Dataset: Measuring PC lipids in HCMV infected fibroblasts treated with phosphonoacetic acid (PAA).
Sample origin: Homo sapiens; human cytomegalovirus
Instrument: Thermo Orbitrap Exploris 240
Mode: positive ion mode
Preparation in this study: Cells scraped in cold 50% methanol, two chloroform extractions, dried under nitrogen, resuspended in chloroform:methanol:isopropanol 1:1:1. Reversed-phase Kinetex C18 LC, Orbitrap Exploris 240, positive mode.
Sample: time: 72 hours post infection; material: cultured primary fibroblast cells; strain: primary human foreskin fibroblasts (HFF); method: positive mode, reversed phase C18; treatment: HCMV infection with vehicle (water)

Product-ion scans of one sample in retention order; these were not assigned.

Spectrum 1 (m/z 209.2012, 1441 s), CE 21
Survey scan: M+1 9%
89.865:2 128.142:2 149.023:3 171.817:2 203.086:11 209.201:100

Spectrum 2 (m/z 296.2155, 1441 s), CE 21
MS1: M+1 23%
90.977:19 125.108:32 203.085:41 207.186:55 296.216:100

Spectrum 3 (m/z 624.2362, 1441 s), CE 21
170.206:40 221.085:74 239.096:74 264.837:40 272.157:35 295.103:62 307.112:34 315.920:37 576.195:36 624.236:100

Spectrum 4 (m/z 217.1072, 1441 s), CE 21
80.948:8 155.070:19 173.081:19 201.068:7 217.106:100

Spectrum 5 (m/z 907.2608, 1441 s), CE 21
158.964:86 308.119:100 402.159:81 570.951:96 693.107:88

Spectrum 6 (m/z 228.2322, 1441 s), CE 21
59.903:6 61.019:6 75.984:5 90.970:6 106.914:6 124.167:5 156.963:6 168.201:6 228.232:100

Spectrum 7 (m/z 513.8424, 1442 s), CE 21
81.028:15 84.962:13 203.086:100 358.113:13 372.003:16 430.767:13

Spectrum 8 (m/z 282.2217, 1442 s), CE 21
90.977:37 164.953:23 269.160:20 282.222:100

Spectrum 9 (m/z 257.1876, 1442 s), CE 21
85.044:10 175.881:8 177.914:9 195.012:11 257.188:100

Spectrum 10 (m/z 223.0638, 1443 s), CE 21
142.840:21 153.963:23 196.958:24 223.062:100

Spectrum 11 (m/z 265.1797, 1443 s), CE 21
57.070:17 65.062:15 74.928:17 112.040:16 258.255:16 265.180:100

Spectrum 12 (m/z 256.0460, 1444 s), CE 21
103.878:5 109.131:6 125.075:6 194.009:51 256.046:100

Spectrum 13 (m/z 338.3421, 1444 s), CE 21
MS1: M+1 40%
55.743:15 58.803:15 63.694:16 75.831:14 79.757:14 106.720:17 120.782:19 146.525:15 202.066:26 224.183:16 338.342:100

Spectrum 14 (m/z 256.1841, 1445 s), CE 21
88.076:2 90.941:1 96.074:1 136.994:2 155.113:1 194.009:11 256.184:100

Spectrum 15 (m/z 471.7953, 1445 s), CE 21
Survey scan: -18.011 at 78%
130.999:22 133.935:19 203.085:100 255.928:20

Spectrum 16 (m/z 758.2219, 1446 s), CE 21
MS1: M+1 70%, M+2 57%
149.045:5 167.055:5 203.085:16 221.085:9 225.043:8 239.095:8 281.051:13 299.062:28 317.256:3 355.070:11 359.029:14 415.038:13 429.089:14 503.107:7 731.935:3 758.221:100

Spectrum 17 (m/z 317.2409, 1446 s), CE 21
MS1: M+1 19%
96.958:25 102.128:100 154.963:25 166.191:24 196.165:24

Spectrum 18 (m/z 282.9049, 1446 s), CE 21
54.033:15 202.078:100

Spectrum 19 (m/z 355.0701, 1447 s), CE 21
67.006:13 73.047:16 89.030:10 127.037:11 196.968:11 202.078:60 285.010:15 355.070:100

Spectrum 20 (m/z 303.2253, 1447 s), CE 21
50.630:18 50.711:20 55.708:19 99.145:18 102.128:53 102.654:16 112.541:18 155.515:17 202.078:100

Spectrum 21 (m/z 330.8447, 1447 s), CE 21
74.030:13 87.005:13 179.061:11 202.078:100 203.084:17

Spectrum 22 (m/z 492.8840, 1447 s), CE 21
102.128:92 107.046:16 158.964:60 202.078:100 203.085:18 393.848:17 492.881:24

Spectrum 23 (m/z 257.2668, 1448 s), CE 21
70.991:6 106.096:7 127.063:7 135.878:7 202.078:41 257.267:100

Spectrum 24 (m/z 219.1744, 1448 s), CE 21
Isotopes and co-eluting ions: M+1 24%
52.968:6 93.097:6 202.078:46 203.082:7 206.974:6 219.174:100

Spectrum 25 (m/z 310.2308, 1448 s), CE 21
125.108:26 128.841:16 202.078:93 207.186:36 223.921:18 225.265:17 237.127:17 310.232:100

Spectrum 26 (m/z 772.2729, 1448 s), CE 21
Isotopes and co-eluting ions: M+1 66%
202.078:100 221.084:18 248.815:17 295.102:18 772.274:34

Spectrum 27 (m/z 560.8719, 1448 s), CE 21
62.188:18 77.160:16 80.633:20 85.680:16 158.964:22 202.078:100

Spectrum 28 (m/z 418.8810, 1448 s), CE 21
75.066:18 97.887:16 137.871:17 156.121:15 190.795:15 202.078:100 203.085:24 243.854:17 366.209:17 392.971:16

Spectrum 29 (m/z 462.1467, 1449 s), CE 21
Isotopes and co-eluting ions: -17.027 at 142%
88.929:100 201.770:84 202.758:91 204.236:83 359.429:93

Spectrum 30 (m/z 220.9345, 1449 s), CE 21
90.977:58 154.915:12 160.192:12 203.085:100 220.935:32

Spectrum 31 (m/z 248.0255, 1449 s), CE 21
68.779:15 76.291:14 79.733:12 80.782:13 88.386:13 93.078:13 98.997:15 139.321:17 222.641:13 234.605:13 248.026:100

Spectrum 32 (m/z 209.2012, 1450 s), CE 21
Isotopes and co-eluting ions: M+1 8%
171.216:2 203.085:16 209.201:100

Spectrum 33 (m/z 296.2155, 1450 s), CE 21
50.054:6 53.976:6 59.926:5 89.047:5 90.977:19 93.963:5 94.962:5 125.107:24 200.816:7 207.186:56 296.215:100

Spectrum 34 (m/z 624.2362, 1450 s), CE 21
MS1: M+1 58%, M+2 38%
98.869:42 206.218:46 221.084:95 225.043:51 239.095:72 295.104:100 369.122:51 411.396:47 473.858:40 607.203:50 624.233:94

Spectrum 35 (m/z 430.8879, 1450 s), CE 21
66.036:75 98.984:85 118.022:90 158.964:100 181.931:80 208.953:91

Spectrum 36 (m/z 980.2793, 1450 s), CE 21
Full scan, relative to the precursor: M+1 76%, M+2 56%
174.805:88 270.768:85 291.264:100 419.864:88

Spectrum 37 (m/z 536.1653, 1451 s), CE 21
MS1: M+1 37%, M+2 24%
114.064:29 149.192:30 216.249:31 224.915:32 299.062:63 361.985:32 536.164:100

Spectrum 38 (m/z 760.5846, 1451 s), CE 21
79.909:15 150.855:13 178.105:13 184.074:60 221.084:24 225.044:21 281.051:34 282.052:16 283.048:30 299.062:45 300.061:28 301.058:30 341.018:14 341.673:13 359.029:16 360.030:16 415.039:15 417.032:33 431.090:14 505.105:16 561.898:18 585.692:14 760.587:100

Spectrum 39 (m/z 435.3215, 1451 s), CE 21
55.725:14 55.922:15 60.135:17 61.233:15 62.028:14 63.279:13 68.103:16 94.599:15 102.724:15 102.754:16 120.616:16 203.085:100 224.633:15

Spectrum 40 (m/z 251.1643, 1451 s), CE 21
71.104:12 96.021:14 251.165:100
